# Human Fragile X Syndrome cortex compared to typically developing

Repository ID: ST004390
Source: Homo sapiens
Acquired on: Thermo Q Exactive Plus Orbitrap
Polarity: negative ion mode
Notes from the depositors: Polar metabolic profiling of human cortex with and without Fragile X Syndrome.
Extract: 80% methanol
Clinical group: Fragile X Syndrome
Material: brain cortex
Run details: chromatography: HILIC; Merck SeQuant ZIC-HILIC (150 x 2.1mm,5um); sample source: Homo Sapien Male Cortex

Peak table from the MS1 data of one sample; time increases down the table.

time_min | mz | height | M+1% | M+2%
1.18 | 211.073 | 2.9e4 | - | -
1.20 | 134.046 | 5.9e4 | - | -
1.20 | 135.044 | 3.4e4 | - | -
1.23 | 121.028 | 2.4e5 | - | -
1.25 | 116.927 | 2.9e5 | - | -
1.27 | 143.107 | 2.2e5 | - | -
1.27 | 136.051 | 1.2e5 | - | -
1.27 | 186.078 | 1.0e5 | - | -
1.27 | 122.035 | 9.8e4 | - | -
1.27 | 175.062 | 8.3e4 | - | -
1.27 | 146.071 | 7.4e4 | - | -
1.27 | 95.024 | 5.8e4 | - | -
1.27 | 149.046 | 5.2e4 | - | -
1.27 | 160.051 | 5.1e4 | - | -
1.27 | 146.035 | 3.6e4 | - | -
1.27 | 135.055 | 3.3e4 | - | -
1.30 | 107.024 | 6.6e4 | - | -
1.30 | 177.077 | 6.0e4 | - | -
1.30 | 189.077 | 5.3e4 | - | -
1.30 | 133.040 | 4.3e4 | - | -
1.30 | 213.089 | 4.2e4 | - | -
1.30 | 158.071 | 4.0e4 | - | -
1.30 | 183.067 | 3.7e4 | - | -
1.30 | 119.060 | 3.5e4 | - | -
1.30 | 212.094 | 3.1e4 | - | -
1.30 | 228.089 | 3.1e4 | - | -
1.32 | 139.006 | 3.4e4 | - | -
1.35 | 110.975 | 3.1e4 | - | -
1.37 | 123.901 | 4.6e4 | - | -
1.40 | 475.263 | 5.0e4 | 30 | -
1.40 | 449.249 | 4.4e4 | 55 | -
1.40 | 881.520 | 2.9e4 | - | -
1.40 | 474.258 | 8.3e4 | 51 | -
1.40 | 462.257 | 4.5e4 | - | -
1.42 | 82.028 | 3.0e5 | - | -
1.42 | 416.761 | 2.5e5 | 70 | -
1.42 | 786.528 | 2.3e5 | 51 | -
1.42 | 760.515 | 1.8e5 | 55 | 15
1.42 | 81.044 | 1.7e5 | - | -
1.42 | 883.536 | 1.6e5 | 55 | -
1.42 | 806.547 | 1.6e5 | 60 | 16
1.42 | 810.530 | 1.4e5 | 41 | -
1.42 | 114.018 | 1.0e5 | - | -
1.42 | 812.546 | 5.8e4 | - | -
1.42 | 97.039 | 4.7e4 | - | -
1.42 | 833.520 | 4.7e4 | - | -
1.42 | 450.257 | 4.2e4 | 65 | -
1.42 | 404.761 | 3.9e4 | - | -
1.42 | 113.034 | 3.8e4 | - | -
1.42 | 237.089 | 3.4e4 | - | -
1.42 | 886.604 | 3.0e4 | - | -
1.42 | 98.508 | 2.8e4 | - | -
1.42 | 463.265 | 1.4e5 | 51 | -
1.42 | 661.440 | 9.2e4 | 47 | -
1.42 | 589.366 | 6.1e4 | 30 | -
1.42 | 379.753 | 5.9e4 | - | -
1.42 | 489.278 | 5.9e4 | - | -
1.42 | 564.345 | 3.9e4 | 34 | -
1.44 | 90.008 | 2.6e5 | - | -
1.44 | 171.067 | 2.4e5 | - | -
1.44 | 393.769 | 2.3e5 | 43 | -
1.44 | 150.066 | 2.1e5 | - | -
1.44 | 838.561 | 1.8e5 | 50 | 24
1.44 | 878.604 | 9.0e4 | - | -
1.44 | 392.761 | 8.4e4 | 59 | -
1.44 | 418.777 | 7.9e4 | 50 | -
1.44 | 916.658 | 5.7e4 | 49 | -
1.44 | 822.542 | 4.9e4 | - | -
1.44 | 386.274 | 4.7e4 | 23 | -
1.44 | 809.519 | 4.6e4 | - | -
1.44 | 96.008 | 4.4e4 | - | -
1.44 | 863.567 | 4.2e4 | - | -
1.44 | 804.532 | 4.1e4 | - | -
1.44 | 850.572 | 3.4e4 | - | -
1.44 | 814.560 | 3.2e4 | - | -
1.44 | 110.023 | 3.2e4 | - | -
1.44 | 820.571 | 2.9e4 | - | -
1.44 | 166.040 | 2.9e4 | - | -
1.44 | 240.059 | 2.9e4 | - | -
1.47 | 906.636 | 2.8e5 | 48 | 21
1.47 | 904.619 | 2.3e5 | 60 | -
1.47 | 704.921 | 1.9e5 | 78 | -
1.47 | 892.619 | 1.4e5 | 68 | -
1.47 | 370.279 | 9.8e4 | 27 | -
1.47 | 902.641 | 7.5e4 | 58 | -
1.47 | 888.563 | 6.4e4 | - | -
1.47 | 85.883 | 5.6e4 | - | -
1.47 | 149.009 | 5.2e4 | - | -
1.47 | 932.652 | 5.1e4 | - | -
1.47 | 918.633 | 4.9e4 | - | -
1.47 | 909.551 | 4.0e4 | 60 | -
1.47 | 589.867 | 3.6e4 | 50 | -
1.47 | 380.255 | 3.4e4 | - | -
1.47 | 336.327 | 3.2e4 | - | -
1.47 | 813.548 | 3.0e4 | - | -
1.47 | 311.296 | 5.2e4 | 30 | -
1.47 | 689.897 | 3.7e4 | 62 | -
1.49 | 223.028 | 1.5e5 | - | -
1.49 | 784.939 | 1.2e5 | 87 | -
1.49 | 775.953 | 7.6e4 | 76 | -
1.49 | 85.826 | 6.4e4 | - | -
1.49 | 920.652 | 6.3e4 | - | -
1.49 | 791.593 | 4.8e4 | - | -
1.49 | 297.047 | 4.5e4 | - | -
1.49 | 879.608 | 4.1e4 | - | -
1.49 | 861.551 | 3.3e4 | - | -
1.49 | 421.227 | 2.9e4 | - | -
1.50 | 358.242 | 2.1e5 | 21 | -
1.50 | 489.606 | 3.9e4 | 120 | -
1.50 | 255.246 | 3.5e4 | - | -
1.50 | 384.258 | 3.2e4 | - | -
1.50 | 561.380 | 3.2e4 | 40 | -
1.52 | 121.051 | 3.1e5 | - | -
1.52 | 118.040 | 2.5e5 | - | -
1.52 | 85.827 | 2.4e5 | - | -
1.52 | 159.067 | 2.2e5 | - | -
1.52 | 163.061 | 2.0e5 | - | -
1.52 | 82.040 | 1.9e5 | - | -
1.52 | 123.055 | 1.9e5 | - | -
1.52 | 802.441 | 1.8e5 | 97 | -
1.52 | 87.329 | 1.6e5 | - | -
1.52 | 198.078 | 1.5e5 | - | -
1.52 | 239.059 | 1.5e5 | - | -
1.52 | 733.906 | 1.5e5 | 81 | -
1.52 | 799.963 | 1.4e5 | 82 | -
1.52 | 146.071 | 1.4e5 | - | -
1.52 | 189.077 | 1.3e5 | - | -
1.52 | 87.385 | 1.3e5 | - | -
1.52 | 816.456 | 1.3e5 | 83 | -
1.52 | 110.035 | 1.2e5 | - | -
1.52 | 187.062 | 1.0e5 | - | -
1.52 | 720.898 | 9.0e4 | 62 | -
1.52 | 160.051 | 7.9e4 | - | -
1.52 | 778.940 | 7.6e4 | 122 | -
1.52 | 201.077 | 7.1e4 | - | -
1.52 | 762.946 | 6.9e4 | 77 | -
1.52 | 119.024 | 6.6e4 | - | -
1.52 | 123.019 | 6.5e4 | - | -
1.52 | 119.060 | 6.4e4 | - | -
1.52 | 225.089 | 5.7e4 | - | -
1.52 | 228.089 | 5.0e4 | - | -
1.52 | 239.105 | 4.7e4 | - | -
1.52 | 242.105 | 3.5e4 | - | -
1.52 | 243.100 | 3.4e4 | - | -
1.52 | 342.248 | 3.1e4 | - | -
1.52 | 81.770 | 3.1e4 | - | -
1.52 | 241.084 | 2.9e4 | - | -
1.52 | 224.094 | 2.8e4 | - | -
1.54 | 757.916 | 7.2e4 | - | -
1.54 | 85.770 | 6.9e4 | - | -
1.54 | 438.144 | 3.2e4 | - | -
1.54 | 229.084 | 3.0e4 | - | -
1.54 | 127.075 | 2.9e4 | - | -
1.57 | 938.987 | 3.1e5 | 36 | -
1.57 | 101.998 | 1.9e5 | - | -
1.57 | 309.174 | 1.3e5 | - | -
1.57 | 313.079 | 7.5e4 | - | -
1.57 | 353.200 | 7.2e4 | - | -
1.57 | 557.289 | 3.3e4 | 30 | -
1.57 | 94.554 | 3.1e4 | - | -
1.57 | 555.273 | 1.4e5 | 29 | -
1.57 | 321.211 | 3.0e4 | - | -
1.59 | 958.518 | 1.9e5 | 114 | -
1.59 | 531.273 | 1.4e5 | 29 | -
1.59 | 533.289 | 7.3e4 | 34 | -
1.59 | 267.144 | 6.5e4 | - | -
1.59 | 758.416 | 6.1e4 | - | -
1.59 | 864.486 | 5.5e4 | - | -
1.59 | 973.535 | 4.8e4 | - | -
1.59 | 279.164 | 3.2e4 | - | -
1.59 | 353.216 | 2.9e4 | - | -
1.59 | 507.273 | 1.0e5 | 30 | -
1.59 | 397.226 | 3.7e4 | - | -
1.59 | 337.205 | 2.8e4 | - | -
1.61 | 903.464 | 2.4e5 | 104 | -
1.61 | 947.521 | 1.3e5 | - | -
1.61 | 945.005 | 1.1e5 | - | -
1.61 | 910.475 | 9.7e4 | 90 | -
1.61 | 342.265 | 8.2e4 | 19 | -
1.61 | 229.373 | 6.7e4 | - | -
1.61 | 600.642 | 6.6e4 | 81 | -
1.61 | 942.989 | 5.8e4 | - | -
1.61 | 97.149 | 3.9e4 | - | -
1.61 | 232.876 | 3.8e4 | - | -
1.61 | 294.651 | 3.5e4 | - | -
1.61 | 323.169 | 3.3e4 | - | -
1.62 | 526.307 | 4.8e4 | - | -
1.62 | 455.242 | 3.8e4 | - | -
1.64 | 103.555 | 3.1e5 | - | -
1.64 | 102.111 | 2.7e5 | - | -
1.64 | 103.669 | 2.2e5 | - | -
1.64 | 934.509 | 2.1e5 | - | -
1.64 | 103.611 | 1.7e5 | - | -
1.64 | 266.151 | 1.6e5 | 6 | -
1.64 | 602.329 | 1.1e5 | 16 | -
1.64 | 621.665 | 1.1e5 | - | -
1.64 | 904.972 | 8.0e4 | - | -
1.64 | 928.470 | 7.2e4 | 88 | -
1.64 | 337.133 | 7.0e4 | - | -
1.64 | 307.159 | 7.0e4 | - | -
